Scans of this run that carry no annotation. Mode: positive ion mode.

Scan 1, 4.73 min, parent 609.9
strong (>30%): 354.8
medium (5-30%): 284.8 576.6 298.6 307.8 238.6
weak (<5%): 372.1 321.5 325.1 269.1 370.7 488.7 237.8 302.6 323.1 307.1 266.8 395.5

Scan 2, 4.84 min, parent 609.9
strong (>30%): 354.8
medium (5-30%): 284.6 307.7 268.9 238.5 298.5
weak (<5%): 576.6 528.9 325.2 372.4 291.6 309.4 504.7 342.6 450.1 261.1 370.9 370.1

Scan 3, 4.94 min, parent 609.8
strong (>30%): 354.8
medium (5-30%): 284.6 321.4 307.7 238.5 298.5 269.0 282.9 370.9
weak (<5%): 367.4 488.8 344.4 323.3 237.8 310.3 576.6 325.4 266.9

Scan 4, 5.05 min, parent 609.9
strong (>30%): 354.8 284.6
medium (5-30%): 307.8 298.0 298.7 266.5 282.5 238.5 321.4 370.8
weak (<5%): 414.9 338.9 261.3 488.4 372.7 268.8 325.3 291.6

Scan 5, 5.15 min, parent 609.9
strong (>30%): 354.8
medium (5-30%): 321.4 284.6 307.8 372.6
weak (<5%): 325.2 306.9 238.6 298.4 441.4 266.7 231.1 414.5 323.7 509.1 370.9 302.3 260.2

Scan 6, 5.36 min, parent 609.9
strong (>30%): 354.8
medium (5-30%): 284.7 298.4 307.7 268.7 372.2 309.1
weak (<5%): 395.5 325.4 261.3 266.5 238.6 321.5 415.0 240.6 371.0 299.2 291.8

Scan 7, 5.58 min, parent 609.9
strong (>30%): 354.8 284.7
medium (5-30%): 307.5 207.1 325.0 298.7
weak (<5%): 269.0 372.7 507.6 414.9 238.5 266.7 430.7 324.2 224.4 321.5 302.6

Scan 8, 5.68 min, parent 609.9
strong (>30%): 354.8
medium (5-30%): 284.6 307.6 298.5 321.5 268.8 372.3 325.3 319.3
weak (<5%): 576.8 414.8 370.6 238.5 367.7 592.7 282.6 488.6 307.0

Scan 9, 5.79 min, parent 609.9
strong (>30%): 354.8
medium (5-30%): 284.7 238.4 307.8 297.6 268.9 576.7 441.2 372.5
weak (<5%): 397.0 266.7 414.6 298.6 353.9 610.2 418.1 367.5 324.7

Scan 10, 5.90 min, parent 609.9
strong (>30%): 354.8 284.6
medium (5-30%): 238.6 307.7 372.5 414.9 395.7
weak (<5%): 370.1 268.8 325.6 309.4 580.4 298.7 236.9 258.3 418.2 488.8 381.5

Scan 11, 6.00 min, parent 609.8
strong (>30%): 354.8
medium (5-30%): 284.6 238.4 307.6 372.1 298.3 292.1 370.8 324.2 576.8 438.9
weak (<5%): 267.0 282.8 414.9 591.2 372.7 289.8 488.6

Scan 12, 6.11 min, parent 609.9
strong (>30%): 354.8
medium (5-30%): 238.5 298.6 307.7 284.7 325.4 268.9 321.8
weak (<5%): 370.8 372.4 321.1 418.7 266.6 240.5 224.8

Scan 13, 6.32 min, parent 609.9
strong (>30%): 354.9
medium (5-30%): 307.6 284.6 268.8
weak (<5%): 297.7 324.3 298.7 576.7 309.4 370.6 238.7 326.2 282.6 224.9 488.5 418.2 266.8

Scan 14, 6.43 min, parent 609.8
strong (>30%): 354.8
medium (5-30%): 566.4 284.8 372.3 238.6 307.7 267.1 308.8 268.9 399.0 512.1 289.9
weak (<5%): 321.7 550.9 576.7 370.7

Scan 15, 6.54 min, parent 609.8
strong (>30%): 354.8
medium (5-30%): 284.7 372.5 298.6 356.0 488.8 307.8 325.3 414.7
weak (<5%): 238.6 370.8 291.9 236.6 268.8 344.6 268.1 317.1 441.3

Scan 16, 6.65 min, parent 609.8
strong (>30%): 354.8 284.6
medium (5-30%): 298.5 268.5 414.8 307.7 576.6 488.8 321.5
weak (<5%): 282.8 308.7 372.9 371.9 440.9 238.9 367.4 303.5 302.7

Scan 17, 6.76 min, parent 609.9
strong (>30%): 354.8
medium (5-30%): 284.6 298.6 238.6 307.6 321.2 414.7 372.3
weak (<5%): 488.7 325.5 576.9 268.9 308.9 370.6 261.3 291.7 365.2 354.1

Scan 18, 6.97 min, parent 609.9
strong (>30%): 354.8
medium (5-30%): 284.7 298.5 353.8 307.7 520.4
weak (<5%): 325.3 488.9 372.5 576.9 238.5 321.2 441.6 305.1 267.0 367.6 269.0 394.2

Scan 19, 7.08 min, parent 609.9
strong (>30%): 354.8
medium (5-30%): 284.5 307.7 370.9 238.6 298.5 414.8 576.5
weak (<5%): 344.7 488.9 372.8 394.0 266.5 291.6 309.5 592.7 372.2

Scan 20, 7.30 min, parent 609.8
strong (>30%): 354.8
medium (5-30%): 284.6 268.9 325.2 307.7 414.8 298.6 238.6 576.8 372.4
weak (<5%): 321.7 282.3 514.2 312.6 302.4 354.0 367.3 381.6

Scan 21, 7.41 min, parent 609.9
strong (>30%): 354.8
medium (5-30%): 284.5 307.5 298.2 268.8 282.7 321.4 325.2
weak (<5%): 238.2 300.1 488.9 371.8 417.6 393.2 304.7 267.1 220.8 309.2

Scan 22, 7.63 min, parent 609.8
strong (>30%): 354.8
medium (5-30%): 284.6 307.6 372.6 298.4 268.9 325.3 370.8 414.9
weak (<5%): 224.9 309.8 266.9 321.7 488.5 238.2 577.0 292.0 240.6

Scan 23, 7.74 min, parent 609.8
strong (>30%): 354.8
medium (5-30%): 298.6 284.7 307.7 488.7 268.9 325.3 309.3 472.9 291.7 418.3 576.5
weak (<5%): 261.3 400.8 238.6 414.9 283.6 372.6

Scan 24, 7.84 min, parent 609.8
strong (>30%): 354.8
medium (5-30%): 307.6 284.6 325.3 298.7 359.0
weak (<5%): 372.5 269.1 282.6 371.3 317.7 441.0 310.1 291.2 592.7 308.8 266.8 239.0

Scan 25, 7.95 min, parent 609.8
strong (>30%): 354.8
medium (5-30%): 284.7 307.7 321.5 372.3 298.4 238.5 268.8 488.7 325.1 323.7
weak (<5%): 266.8 319.0 305.7 395.0 365.9 309.2 291.9

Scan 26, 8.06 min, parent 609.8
strong (>30%): 354.8 284.6
medium (5-30%): 372.4 298.5 307.7 238.4 325.4 488.0 268.9 321.6 308.9 370.9 354.2
weak (<5%): 415.0 261.4 506.6 323.8 267.1

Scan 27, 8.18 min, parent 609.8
strong (>30%): 354.9
medium (5-30%): 284.6 269.0 298.4 370.7 307.4 367.7 266.8
weak (<5%): 238.6 297.8 561.2 488.8 321.6 241.0 325.2 576.8 261.7

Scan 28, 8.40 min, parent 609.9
strong (>30%): 354.8
medium (5-30%): 284.7 323.0 268.6 238.3 372.5 325.4 354.2 307.6 298.6
weak (<5%): 266.7 488.5 423.1 366.8 506.3 321.6 282.6 414.9

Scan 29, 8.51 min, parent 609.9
strong (>30%): 354.8
medium (5-30%): 284.6 307.7 298.6 238.6 370.6
weak (<5%): 321.6 268.8 261.5 418.0 320.7 238.0 488.7 291.9 325.0 576.9 294.9 394.2

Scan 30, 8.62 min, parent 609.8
strong (>30%): 354.7 284.5
medium (5-30%): 307.6 238.6 370.7 298.4 401.1
weak (<5%): 269.1 591.5 293.6 324.3 372.6 321.7 395.7 463.4 265.0 311.6 308.5

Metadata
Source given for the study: six distinct collections of cyanobacteria
Mass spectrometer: LCQ Classic
Preparation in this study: Cyanobacterial extracts fractionated into nine fractions by polarity; LC-MS/MS on an LCQ Classic.
Fraction: C
Project: Molecular networking as a dereplication strategy-Figure 3
